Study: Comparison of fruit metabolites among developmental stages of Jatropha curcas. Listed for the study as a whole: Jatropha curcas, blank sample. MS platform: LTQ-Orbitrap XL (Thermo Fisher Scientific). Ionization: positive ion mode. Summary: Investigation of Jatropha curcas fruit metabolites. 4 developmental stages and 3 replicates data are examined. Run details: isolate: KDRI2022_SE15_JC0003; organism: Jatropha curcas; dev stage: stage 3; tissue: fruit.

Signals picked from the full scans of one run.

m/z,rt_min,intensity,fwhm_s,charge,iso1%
541.615,15.68,6.6e4,26,-,-
564.268,15.68,6.0e4,45,-,-
100.112,15.68,4.8e4,235,-,-
116.976,15.68,4.6e4,226,-,-
1125.685,15.68,4.5e4,112,-,-
100.076,15.68,4.1e4,19,-,-
456.542,15.68,3.8e4,11,-,-
231.170,15.72,8.0e4,7,-,-
534.936,15.72,3.8e4,32,-,-
247.129,15.75,1.5e5,9,-,-
235.186,15.75,6.3e4,64,1,24
261.145,15.78,2.1e5,9,1,9
229.155,15.78,1.6e5,21,1,14
375.188,15.78,5.7e4,9,-,-
704.186,15.78,4.6e4,7,-,-
243.134,15.78,4.5e4,9,-,-
134.987,15.81,1.9e5,341,-,-
218.060,15.81,1.9e5,247,-,-
294.637,15.81,1.9e5,7,2,28
176.032,15.81,8.8e4,50,-,-
235.185,15.81,6.6e4,82,1,23
431.232,15.81,6.3e4,7,-,-
415.449,15.84,5.5e4,28,-,-
135.102,15.84,4.0e4,28,-,-
307.081,15.87,1.5e5,9,-,-
271.060,15.87,8.8e4,7,-,-
741.203,15.87,4.7e4,9,-,-
761.214,15.93,2.6e5,9,1,41
346.197,15.93,1.4e5,8,-,-
743.203,15.93,1.3e5,9,1,29
342.214,15.93,9.3e4,8,2,27
541.615,15.93,7.4e4,32,-,-
453.139,15.93,6.7e4,8,-,-
207.985,15.93,6.5e4,114,-,-
235.175,15.96,5.9e4,54,-,-
785.378,15.96,4.5e4,7,-,-
785.579,15.96,4.4e4,7,-,-
785.177,16.00,4.1e4,7,-,-
411.951,16.03,1.0e5,32,-,-
179.013,16.03,9.4e4,232,-,-
545.944,16.03,8.8e4,215,-,-
884.218,16.03,7.1e4,6,-,-
290.171,16.03,5.5e4,9,-,-
534.936,16.03,4.9e4,20,-,-
448.181,16.06,1.2e5,9,-,-
415.198,16.06,6.3e4,24,-,-
510.194,16.09,1.5e5,13,1,17
113.060,16.09,5.5e4,11,-,-
145.086,16.12,5.5e4,15,-,-
552.355,16.12,4.4e4,30,-,-
130.008,16.15,3.0e5,129,-,-
467.082,16.15,2.0e5,11,1,24
315.071,16.15,1.5e5,9,-,-
664.172,16.15,7.4e4,7,-,-
348.176,16.15,5.7e4,11,-,-
445.266,16.18,1.3e5,9,-,-
787.099,16.18,7.8e4,11,-,-
318.166,16.18,6.7e4,9,-,-
822.136,16.18,6.0e4,13,1,59
261.131,16.21,1.7e5,9,-,-
270.191,16.21,1.2e5,9,-,-
306.695,16.21,9.1e4,6,-,-
277.105,16.21,7.9e4,9,-,-
281.099,16.21,5.2e4,7,-,-
301.092,16.24,6.7e4,9,-,-
229.155,16.27,2.3e5,17,1,11
307.081,16.27,6.7e4,9,-,-
318.118,16.27,6.5e4,9,-,-
231.170,16.31,1.4e5,8,-,-
553.261,16.31,5.9e4,21,-,-
127.039,16.34,2.5e5,108,-,-
228.134,16.34,7.4e4,8,-,-
235.176,16.34,6.6e4,27,-,-
741.203,16.37,7.5e4,8,1,29
447.208,16.37,5.7e4,9,-,-
235.188,16.37,4.9e4,9,-,-
816.219,16.37,4.2e4,15,1,31
629.171,16.40,1.2e5,9,1,38
611.161,16.40,1.0e5,9,-,-
504.066,16.40,3.9e4,12,-,-
323.040,16.43,4.0e5,12,1,15
555.056,16.43,2.4e5,12,1,25
986.205,16.43,2.1e5,8,1,37
507.074,16.43,1.8e5,12,1,23
509.051,16.43,1.2e5,12,1,26
253.118,16.43,1.2e5,10,-,-
523.048,16.43,7.8e4,12,-,-
474.173,16.43,7.5e4,8,-,-
153.018,16.43,6.1e4,9,-,-
290.523,16.43,5.7e4,12,-,-
831.083,16.43,4.8e4,8,-,-
373.113,16.43,3.8e4,12,-,-
282.537,16.46,1.7e5,12,2,33
1052.458,16.46,1.3e5,12,2,96
485.092,16.46,8.8e4,13,1,33
1213.268,16.46,6.9e4,10,1,61
1093.366,16.46,5.3e4,10,1,64
807.061,16.46,4.9e4,8,-,-
262.023,16.46,4.4e4,10,-,-
304.187,16.50,3.0e5,10,-,-
